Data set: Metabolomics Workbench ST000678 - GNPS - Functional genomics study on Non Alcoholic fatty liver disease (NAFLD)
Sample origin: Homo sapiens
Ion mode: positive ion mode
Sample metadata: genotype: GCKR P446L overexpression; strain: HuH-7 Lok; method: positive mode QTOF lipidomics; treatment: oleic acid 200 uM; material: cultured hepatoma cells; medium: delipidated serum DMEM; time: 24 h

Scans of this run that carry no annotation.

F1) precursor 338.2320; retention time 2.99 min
# m/z	intensité
59.0627	999
60.0680	241
60.0818	228
60.0871	38
84.0844	77
126.0938	79
127.0863	32
149.0232	146
169.0970	73
254.0729	67
254.1629	67
321.0757	50

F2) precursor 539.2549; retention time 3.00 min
# m/z	intensité
107.0445	320
119.0884	145
125.1020	99
154.1328	219
159.0849	641
175.0081	234
261.1064	999
261.1307	285
373.0955	640
477.2774	289
522.3226	404
539.2620	996

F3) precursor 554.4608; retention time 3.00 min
# m/z	intensité
207.0295	141
223.0627	245
265.0086	31
266.9991	175
281.0505	242
297.0857	47
355.0707	649
371.1015	999
419.1861	38
420.1902	89
445.1212	42
519.1448	54
537.1435	30
537.1691	33
537.4275	85
554.4635	242

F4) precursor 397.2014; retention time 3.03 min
# m/z	intensité
59.0655	15
107.0955	50
119.0881	206
133.0602	34
156.0909	85
263.1225	91
397.1976	999

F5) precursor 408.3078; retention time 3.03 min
# m/z	intensité
81.0181	84
149.0213	49
150.0858	40
164.1029	52
178.1205	52
192.1375	47
206.1494	76
220.1685	45
221.1737	600
222.1817	47
248.1621	47
249.1678	34
250.1779	787
266.1724	319
362.3032	204
391.2853	69
406.2946	228
408.3077	999

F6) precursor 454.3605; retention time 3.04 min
# m/z	intensité
59.0633	40
69.0459	503
102.1312	52
353.2256	170
413.2647	999
454.3634	994

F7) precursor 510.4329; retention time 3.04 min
# m/z	intensité
125.1037	29
133.0844	92
177.1126	50
283.1788	81
299.2969	38
405.3503	36
493.4122	751
510.4374	999

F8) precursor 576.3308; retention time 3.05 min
# m/z	intensité
119.0838	221
263.1252	96
307.1132	47
397.2077	123
411.1659	40
411.1824	84
531.2787	999
576.3307	572

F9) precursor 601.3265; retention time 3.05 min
# m/z	intensité
71.0618	518
71.0728	77
101.1047	139
117.0717	99
133.0866	212
415.2392	375
415.2665	281
416.2565	281
583.2640	999
583.3049	444
583.4055	333

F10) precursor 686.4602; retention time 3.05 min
# m/z	intensité
149.0220	56
205.0846	33
221.1740	255
250.1779	248
266.1732	135
279.1537	48
301.1403	114
362.3047	81
391.2859	168
406.2914	40
408.3092	999
613.2616	96
669.3294	117
669.3628	59
686.4702	619

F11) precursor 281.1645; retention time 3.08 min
# m/z	intensité
123.0307	60
149.0220	524
150.0260	791
151.0265	999
205.0816	45
206.0892	74
207.0906	208
239.1524	35
281.1656	328

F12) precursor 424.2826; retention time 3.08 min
# m/z	intensité
89.0584	37
95.0836	26
96.9946	25
222.1242	39
237.1489	443
239.1470	46
239.1552	41
266.1514	111
284.3307	78
315.2692	47
323.2264	148
389.2595	39
389.3398	59
407.3011	13
407.3391	269
422.2436	41
422.2650	81
424.2851	999

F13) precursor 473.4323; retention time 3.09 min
# m/z	intensité
59.0632	250
88.1115	729
353.1850	94
413.2583	34
413.2877	45
473.4304	999

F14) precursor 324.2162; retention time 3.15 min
# m/z	intensité
85.0418	17
113.0592	20
121.0270	15
149.0219	481
195.1131	26
205.0853	163
223.1099	21
240.1254	58
241.1336	29
263.9798	15
264.1587	30
279.1577	386
282.1832	67
289.1708	24
307.0282	25
307.2260	25
307.2693	16
324.2180	999

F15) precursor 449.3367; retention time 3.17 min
# m/z	intensité
59.0629	275
104.9912	57
315.2275	38
367.2825	999
389.2627	267
414.3419	33
449.3419	830

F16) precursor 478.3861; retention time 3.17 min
# m/z	intensité
59.0632	52
88.1120	667
149.1308	27
193.0701	25
325.1985	32
368.1719	59
368.2179	34
418.2533	63
425.3814	91
437.1971	65
437.2983	46
442.2209	46
443.2732	40
443.3327	239
460.2338	110
461.2557	63
461.3541	95
478.3838	999

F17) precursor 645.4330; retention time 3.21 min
# m/z	intensité
301.1404	999
367.2816	118
585.4075	50

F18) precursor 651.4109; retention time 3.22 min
# m/z	intensité
59.0619	28
184.0777	48
266.1745	16
293.2232	15
293.2432	19
307.2472	71
327.2876	16
345.2207	23
367.2825	123
385.2716	12
399.2967	126
569.2236	12
591.5079	20
595.2518	15
609.5297	12
633.5328	36
633.5646	25
651.4143	999

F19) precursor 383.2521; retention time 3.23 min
# m/z	intensité
301.1422	96
323.2252	999
324.2346	31
383.2537	885

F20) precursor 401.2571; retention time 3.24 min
# m/z	intensité
59.0624	72
95.0868	100
171.1192	67
259.1604	83
274.2591	278
291.2756	110
292.2705	489
323.2249	62
323.2335	195
345.2420	64
365.3237	205
366.3053	164
366.3240	115
383.2345	84
383.3335	999
383.3630	50
384.3197	277
401.2556	135

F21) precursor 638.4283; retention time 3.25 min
# m/z	intensité
59.0627	122
339.2968	10
393.1005	6
526.1849	15
582.2480	59
582.2798	15
582.3153	6
603.5298	30
621.3169	27
621.3626	6
638.4293	999

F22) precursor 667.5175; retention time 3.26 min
# m/z	intensité
309.2097	146
323.2246	224
327.2088	7
341.2386	7
383.2475	47
607.4975	219
650.4768	8
667.5173	999

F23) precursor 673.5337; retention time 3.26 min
# m/z	intensité
328.2018	34
329.2419	999
367.2838	206
389.2644	51
613.5034	192
673.5380	786

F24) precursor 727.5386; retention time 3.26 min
# m/z	intensité
309.2100	105
323.2271	97
383.2528	53
443.2662	162
607.4995	166
667.5179	999
727.5323	104

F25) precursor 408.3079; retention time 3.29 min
# m/z	intensité
81.0193	79
136.0422	89
149.0225	124
164.1042	41
178.1197	51
192.1351	40
206.1502	69
220.1665	68
221.1743	554
222.1821	35
248.1629	33
249.1696	39
250.1773	625
266.1724	188
294.1675	40
362.3037	187
391.2826	85
408.3018	999

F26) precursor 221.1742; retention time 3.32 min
# m/z	intensité
91.0613	292
101.0063	410
111.0846	430
131.0472	267
133.0602	471
136.0894	204
138.9719	275
142.0848	208
146.0753	282
153.0920	288
161.0980	999
162.0022	260
178.1609	311
179.0993	234
179.1050	390
193.1594	405
203.0885	872
221.1733	433

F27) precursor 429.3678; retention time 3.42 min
# m/z	intensité
59.0619	594
88.1149	27
394.3660	23
411.3155	35
429.3712	999

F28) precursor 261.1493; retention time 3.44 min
# m/z	intensité
98.9742	706
99.9770	504
140.0025	256
141.0069	299
141.0357	342
158.9969	91
159.0338	999
159.9969	273
160.0345	547
200.0468	204
201.0331	306
201.0541	102
201.0652	306
201.0762	102

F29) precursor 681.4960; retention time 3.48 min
# m/z	intensité
89.0599	20
133.0844	50
219.1746	15
291.1965	15
403.3517	26
403.3616	16
496.2691	46
524.3083	24
546.8337	40
552.3307	55
561.3554	18
608.4029	36
664.4266	27
664.4608	143
672.9876	87
681.4969	999

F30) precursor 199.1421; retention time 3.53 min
# m/z	intensité
54.9854	75
57.9364	76
74.0949	39
97.9931	63
98.0641	41
98.9753	999
115.0501	60
116.9450	126
129.1074	41
138.9674	93
140.0009	155
157.0958	150
157.1375	42
157.9745	585
158.0134	478
180.9780	42
181.1153	93
199.1418	804
